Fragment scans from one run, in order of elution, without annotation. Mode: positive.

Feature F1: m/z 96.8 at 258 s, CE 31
strong (>30%): 55.2 69.2
medium (5-30%): 68.2 79.2 97.1
weak (<5%): 67.6

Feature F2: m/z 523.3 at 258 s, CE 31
strong (>30%): 511.7
medium (5-30%): 273.6
weak (<5%): 251.5 291.1 295.5 305.8 320.4 335.2 349.7 364.5

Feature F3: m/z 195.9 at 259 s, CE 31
strong (>30%): 164.0
medium (5-30%): 137.1 139.1 151.1 154.2 163.2 177.1 178.1 179.2
weak (<5%): 149.1

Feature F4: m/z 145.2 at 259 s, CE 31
strong (>30%): 85.1 127.1
medium (5-30%): 86.2 103.1
weak (<5%): 99.2

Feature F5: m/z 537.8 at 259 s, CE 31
strong (>30%): 526.4
medium (5-30%): 251.7 273.7 305.9
weak (<5%): 221.1 295.5 320.5 335.2 349.9 496.7

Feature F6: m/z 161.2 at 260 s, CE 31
strong (>30%): 87.1
weak (<5%): 118.1 129.0 143.2

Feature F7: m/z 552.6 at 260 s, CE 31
strong (>30%): 541.1
medium (5-30%): 221.0 251.7 273.6 306.0 320.6 335.1 517.6 532.1 540.5

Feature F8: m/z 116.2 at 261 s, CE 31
strong (>30%): 70.1
medium (5-30%): 84.0
weak (<5%): 71.1 85.1 88.2 98.1 116.2

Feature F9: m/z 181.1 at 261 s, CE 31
strong (>30%): 133.2 134.1
medium (5-30%): 135.1 149.0 163.1
weak (<5%): 132.1 136.1 138.1 161.0 162.0

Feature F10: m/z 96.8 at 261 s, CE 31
strong (>30%): 55.1 69.2 79.2
medium (5-30%): 68.5 97.2

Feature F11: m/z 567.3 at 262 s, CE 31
strong (>30%): 555.7
medium (5-30%): 221.1 251.7 273.5 295.5 305.7 320.4 335.1 349.9 546.8

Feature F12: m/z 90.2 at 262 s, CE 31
strong (>30%): 72.1
medium (5-30%): 62.0
weak (<5%): 58.1 60.7 73.1

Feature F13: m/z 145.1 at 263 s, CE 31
strong (>30%): 85.1 127.0
medium (5-30%): 86.2
weak (<5%): 99.1 103.2

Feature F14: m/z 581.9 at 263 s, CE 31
strong (>30%): 570.4
medium (5-30%): 221.2 251.6 273.5 295.6 305.8 320.5 364.4 546.8 561.6

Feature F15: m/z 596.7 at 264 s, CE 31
strong (>30%): 585.1
medium (5-30%): 221.2 251.5 295.4 305.9 320.5 335.2 349.8 561.5 576.2

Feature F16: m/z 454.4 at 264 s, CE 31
strong (>30%): 364.3 408.3 410.3
medium (5-30%): 319.3 352.2 363.3 365.3 409.3 411.4 444.6

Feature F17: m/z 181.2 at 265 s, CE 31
strong (>30%): 133.1 134.2
medium (5-30%): 135.1 149.1 163.1
weak (<5%): 132.2 136.1 138.2 161.0 162.0

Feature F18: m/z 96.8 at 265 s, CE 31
strong (>30%): 55.2 69.2
medium (5-30%): 68.1 78.6 79.2

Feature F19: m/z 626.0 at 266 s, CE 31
strong (>30%): 273.6 614.4
medium (5-30%): 221.2 229.7 251.6 295.5 305.8 320.5 590.8 605.5

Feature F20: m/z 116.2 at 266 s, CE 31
strong (>30%): 70.1
medium (5-30%): 84.1
weak (<5%): 71.2 85.1 88.2 97.1 98.1 116.2

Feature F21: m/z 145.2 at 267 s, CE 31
strong (>30%): 85.1 127.0
medium (5-30%): 86.1 103.1
weak (<5%): 99.1 101.1

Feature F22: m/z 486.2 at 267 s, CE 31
strong (>30%): 454.4 476.4
medium (5-30%): 285.6 300.3 319.3 329.6 361.7 392.3 424.3 472.4

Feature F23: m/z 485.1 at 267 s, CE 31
strong (>30%): 221.1 270.9 285.6 300.1 328.7 339.7 344.2 361.7 472.1
medium (5-30%): 314.8

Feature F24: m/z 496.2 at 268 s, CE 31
strong (>30%): 295.6 300.2 317.7 339.6 350.7 372.6 483.1
medium (5-30%): 270.8 328.6 361.7

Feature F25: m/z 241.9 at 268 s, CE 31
strong (>30%): 225.1
weak (<5%): 209.1 223.1

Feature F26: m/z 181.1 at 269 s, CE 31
strong (>30%): 133.2 134.1
medium (5-30%): 135.1 149.1
weak (<5%): 132.1 136.2 138.1 160.9 162.0 163.2

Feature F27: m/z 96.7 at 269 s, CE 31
strong (>30%): 55.2 69.1 79.2
medium (5-30%): 53.1 67.3 68.2
weak (<5%): 81.9

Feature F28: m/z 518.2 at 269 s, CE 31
strong (>30%): 221.2 300.2 314.8 317.7 339.7 344.0 361.7 372.5 498.4 505.1

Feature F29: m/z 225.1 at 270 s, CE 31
strong (>30%): 133.1 161.1 207.1
medium (5-30%): 119.1 134.2 162.2 165.0 174.1 189.1 208.1

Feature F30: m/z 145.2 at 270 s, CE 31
strong (>30%): 85.1 127.1
medium (5-30%): 86.2
weak (<5%): 99.1 101.1 103.2

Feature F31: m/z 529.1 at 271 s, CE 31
strong (>30%): 295.8 300.3 314.8 317.7 328.6 339.7 344.1 372.6 383.8 516.0

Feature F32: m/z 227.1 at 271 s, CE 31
strong (>30%): 133.2 134.2 162.2 208.1 209.1
medium (5-30%): 161.1 166.1 167.1 174.1 175.1

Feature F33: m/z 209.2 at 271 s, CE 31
strong (>30%): 134.2
medium (5-30%): 133.2 135.1

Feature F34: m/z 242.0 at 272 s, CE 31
strong (>30%): 225.1

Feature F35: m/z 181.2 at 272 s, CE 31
strong (>30%): 133.1 134.1
medium (5-30%): 132.3 135.1 149.1
weak (<5%): 136.1 138.2 161.0 162.0 163.1

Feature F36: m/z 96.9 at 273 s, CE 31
strong (>30%): 55.0 69.1 79.2
medium (5-30%): 55.6 68.2 80.9 97.2
weak (<5%): 57.3

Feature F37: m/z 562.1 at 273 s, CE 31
strong (>30%): 221.1 314.9 317.7 320.6 339.8 349.7 350.6 361.7 394.7 546.7

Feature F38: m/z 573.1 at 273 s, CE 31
strong (>30%): 295.8 305.8 317.6 320.5 335.2 344.1 349.8 361.6 383.7 388.0

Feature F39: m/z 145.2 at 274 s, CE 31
strong (>30%): 85.1 127.0
medium (5-30%): 86.1
weak (<5%): 99.2 101.0 103.1

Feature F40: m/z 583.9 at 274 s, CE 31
strong (>30%): 221.2 251.6 273.7 300.2 314.9 320.5 335.2 339.7 344.0 361.6

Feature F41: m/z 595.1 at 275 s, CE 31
strong (>30%): 221.1 251.6 300.2 314.8 317.8 320.5 335.2 372.6 568.7 579.8

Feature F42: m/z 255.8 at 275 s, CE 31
strong (>30%): 223.0 227.1 237.2 238.1 239.1
medium (5-30%): 209.1 210.0 213.1 219.1 224.1

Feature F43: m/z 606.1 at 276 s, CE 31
strong (>30%): 243.1 285.5 295.6 305.8 314.9 317.8 335.2 339.6 349.8 354.8

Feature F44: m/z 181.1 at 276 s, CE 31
strong (>30%): 133.1 134.1
medium (5-30%): 135.1 149.0 163.0
weak (<5%): 132.2 136.1 138.2 161.0 162.0

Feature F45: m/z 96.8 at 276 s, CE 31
strong (>30%): 55.2 69.2 79.1
medium (5-30%): 67.1 68.1 79.9

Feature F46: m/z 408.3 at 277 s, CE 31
strong (>30%): 306.2 362.3
medium (5-30%): 173.1 253.1 288.2 289.2 316.2 334.1 345.3 363.3

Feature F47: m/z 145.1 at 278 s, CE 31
strong (>30%): 85.1 127.0
medium (5-30%): 86.2
weak (<5%): 99.1 101.1 103.1

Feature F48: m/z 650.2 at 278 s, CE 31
strong (>30%): 221.1 243.1 273.7 285.6 295.5 300.2 314.7 320.5 344.1 634.8

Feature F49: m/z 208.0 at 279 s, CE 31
strong (>30%): 133.2 151.1 175.0 176.0 179.1 180.1 181.2 189.1 190.2 191.1

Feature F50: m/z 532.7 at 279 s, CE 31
strong (>30%): 221.1 306.8 317.7 339.6 350.6 354.5 372.5 389.9 398.7 522.1

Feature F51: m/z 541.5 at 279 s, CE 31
strong (>30%): 317.7 328.6 339.7 350.8 354.5 361.7 372.3 398.7 416.2 516.8

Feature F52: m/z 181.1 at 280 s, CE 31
strong (>30%): 133.2 134.1
medium (5-30%): 135.1 149.0 163.1
weak (<5%): 132.3 138.2 161.1 162.0 164.1

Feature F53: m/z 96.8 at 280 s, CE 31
strong (>30%): 55.2 69.2
medium (5-30%): 68.6 79.1

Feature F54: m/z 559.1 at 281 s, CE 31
strong (>30%): 221.1 295.7 317.6 328.8 339.7 350.7 361.7 372.5 383.7 398.7

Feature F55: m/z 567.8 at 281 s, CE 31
strong (>30%): 314.8 317.7 329.0 339.8 350.3 354.8 361.7 383.6 394.4 405.6

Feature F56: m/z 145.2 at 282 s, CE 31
strong (>30%): 85.1 127.0
medium (5-30%): 86.1
weak (<5%): 99.1 101.1 103.1

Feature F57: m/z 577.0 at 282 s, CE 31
strong (>30%): 221.2 306.8 317.8 328.4 329.3 339.7 350.9 361.6 363.5 372.2

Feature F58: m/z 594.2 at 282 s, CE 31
strong (>30%): 314.7 317.6 328.8 339.7 344.1 350.6 354.7 361.8 372.4 383.7

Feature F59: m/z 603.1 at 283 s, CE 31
strong (>30%): 328.6 339.6 344.1 350.7 363.4 364.4 372.3 388.0 398.9 587.3

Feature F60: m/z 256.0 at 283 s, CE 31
strong (>30%): 239.2

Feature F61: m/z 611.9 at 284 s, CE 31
strong (>30%): 221.1 295.7 314.9 317.7 339.7 344.1 350.6 354.9 361.6 372.5

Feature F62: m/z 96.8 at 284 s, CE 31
strong (>30%): 55.3 69.2 79.3
medium (5-30%): 66.7 67.6
weak (<5%): 57.0

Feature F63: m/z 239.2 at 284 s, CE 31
strong (>30%): 147.1 175.2
medium (5-30%): 133.1 148.1 176.2 188.1 221.1
weak (<5%): 134.1 206.2 222.2

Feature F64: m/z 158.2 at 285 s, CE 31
strong (>30%): 102.1
weak (<5%): 57.2 103.1 116.1 158.2

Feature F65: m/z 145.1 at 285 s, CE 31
strong (>30%): 85.1 127.0
medium (5-30%): 86.1 103.2
weak (<5%): 99.1 101.1

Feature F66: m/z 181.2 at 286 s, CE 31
strong (>30%): 133.1 134.1
medium (5-30%): 132.3 135.1 149.0 163.1
weak (<5%): 136.2 161.0 162.0 164.2

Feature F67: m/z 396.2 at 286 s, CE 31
strong (>30%): 153.1 212.0 349.2 350.2 351.1 367.1 377.1 378.2 379.1
medium (5-30%): 365.1

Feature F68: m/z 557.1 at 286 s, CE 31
strong (>30%): 285.5 345.7 363.6 372.4 379.0 393.0 394.0 416.2 445.2 539.0

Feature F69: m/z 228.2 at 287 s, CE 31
strong (>30%): 175.2 193.2 210.2 211.1
medium (5-30%): 209.2
weak (<5%): 95.2 97.2 109.1 151.2 212.1

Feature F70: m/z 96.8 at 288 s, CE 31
strong (>30%): 55.1 69.1
medium (5-30%): 67.2 79.3 97.1

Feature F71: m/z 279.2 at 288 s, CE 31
strong (>30%): 201.1
medium (5-30%): 202.2 279.1
weak (<5%): 149.0 205.1 219.1 221.2 261.1

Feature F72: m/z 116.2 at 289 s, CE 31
strong (>30%): 70.1
medium (5-30%): 84.1
weak (<5%): 71.2 85.1 88.2 98.2 116.2

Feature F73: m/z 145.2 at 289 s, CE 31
strong (>30%): 85.1 127.0
medium (5-30%): 86.2
weak (<5%): 98.2 99.2 101.0 103.1

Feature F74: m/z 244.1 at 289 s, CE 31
strong (>30%): 226.2
weak (<5%): 198.2 209.1 211.0 225.3 227.1

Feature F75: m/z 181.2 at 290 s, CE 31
strong (>30%): 133.2 134.1
medium (5-30%): 135.1 149.0
weak (<5%): 132.1 136.2 160.9 162.0 163.1 164.1

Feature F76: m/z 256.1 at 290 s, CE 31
strong (>30%): 127.1 239.1
medium (5-30%): 183.1 221.1 223.0 237.1 238.4
weak (<5%): 209.1 213.1 227.1

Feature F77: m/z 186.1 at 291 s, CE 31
strong (>30%): 110.1 167.1
medium (5-30%): 126.2 139.1 149.1 153.1 154.0 157.1 168.1 169.1

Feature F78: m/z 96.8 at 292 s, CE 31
strong (>30%): 55.1 67.3 69.1
medium (5-30%): 79.3 97.1

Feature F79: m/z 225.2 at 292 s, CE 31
strong (>30%): 100.1
medium (5-30%): 143.1 197.1 207.1
weak (<5%): 83.2 109.2 133.2 161.2 165.1 210.1

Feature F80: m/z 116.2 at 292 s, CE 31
strong (>30%): 70.1
medium (5-30%): 84.1
weak (<5%): 71.1 88.1 98.0 116.1

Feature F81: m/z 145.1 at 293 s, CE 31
strong (>30%): 85.1 127.0
medium (5-30%): 86.1
weak (<5%): 98.1 99.1 101.0 103.1

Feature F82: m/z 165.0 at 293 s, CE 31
strong (>30%): 133.0
medium (5-30%): 132.0
weak (<5%): 118.0 134.0 147.1 151.0

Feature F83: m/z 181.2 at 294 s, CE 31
strong (>30%): 133.1 134.1
medium (5-30%): 135.1 149.0 163.1
weak (<5%): 136.1 138.2 152.1 161.0 162.1

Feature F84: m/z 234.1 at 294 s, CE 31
strong (>30%): 205.0 215.2 216.2 217.2
medium (5-30%): 188.1 191.1 192.2 201.0 202.0 203.0

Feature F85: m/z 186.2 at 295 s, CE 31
strong (>30%): 110.1 167.1 168.2 169.1
medium (5-30%): 126.2 140.1 143.0 153.0 154.0 157.1

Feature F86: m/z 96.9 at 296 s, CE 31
strong (>30%): 55.2 69.1 79.0
medium (5-30%): 70.3 78.0 80.9

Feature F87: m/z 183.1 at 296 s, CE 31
strong (>30%): 105.1 134.2 135.1 136.1
medium (5-30%): 106.1 123.2 137.2 155.2 164.1 165.1

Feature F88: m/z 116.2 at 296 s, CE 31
strong (>30%): 70.1
medium (5-30%): 84.1
weak (<5%): 71.1 88.1 116.1

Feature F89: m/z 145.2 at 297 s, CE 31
strong (>30%): 85.1 127.1
medium (5-30%): 86.1 103.1
weak (<5%): 99.1 101.0 113.1

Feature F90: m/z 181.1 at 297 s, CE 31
strong (>30%): 133.1 134.1
medium (5-30%): 135.1 149.1 163.1
weak (<5%): 132.1 136.1 138.2 160.9 162.1

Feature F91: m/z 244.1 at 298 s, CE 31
strong (>30%): 198.1 225.2 226.1 227.2
medium (5-30%): 197.1 199.1 211.2 213.0 215.1 217.2

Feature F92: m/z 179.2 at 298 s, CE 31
strong (>30%): 95.1 109.1 119.1 121.1 123.1 161.2
medium (5-30%): 81.1 105.2 133.1 137.1

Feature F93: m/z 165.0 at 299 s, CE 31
strong (>30%): 133.0
medium (5-30%): 132.1
weak (<5%): 107.1 118.0 134.0 137.1 147.1 150.9

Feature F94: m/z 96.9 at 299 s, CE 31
strong (>30%): 55.2 68.4 69.2
medium (5-30%): 70.3 79.1 97.0

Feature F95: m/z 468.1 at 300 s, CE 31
strong (>30%): 393.3 450.4 451.1
medium (5-30%): 383.3 394.3 435.3 436.3 439.2 449.3 458.6

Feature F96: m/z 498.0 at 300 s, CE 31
strong (>30%): 451.3 465.1 479.3 480.2
medium (5-30%): 353.2 452.1 461.2 466.0 488.1 488.8

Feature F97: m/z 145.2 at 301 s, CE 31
strong (>30%): 85.1 127.1
medium (5-30%): 86.1 103.2
weak (<5%): 98.2 99.2 101.1 126.1

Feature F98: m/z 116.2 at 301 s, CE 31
strong (>30%): 70.1
medium (5-30%): 84.1
weak (<5%): 88.1 116.1

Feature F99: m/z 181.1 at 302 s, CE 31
strong (>30%): 133.2 134.1
medium (5-30%): 132.3 135.1 149.1 162.1 163.1
weak (<5%): 136.1 160.9 164.1

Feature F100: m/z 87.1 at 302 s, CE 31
strong (>30%): 55.1 69.2
medium (5-30%): 57.2
weak (<5%): 59.2 87.3

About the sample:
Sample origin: Rattus norvegicus
MS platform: Thermo Q Exactive Orbitrap
This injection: method: positive mode, reversed phase C18-PFP; material: brain tissue; chromatography: Reversed phase; ACE Excel 2 C18-PFP (100 x 2.1mm, 2um)
Dataset: Cocaine administration and withdrawal
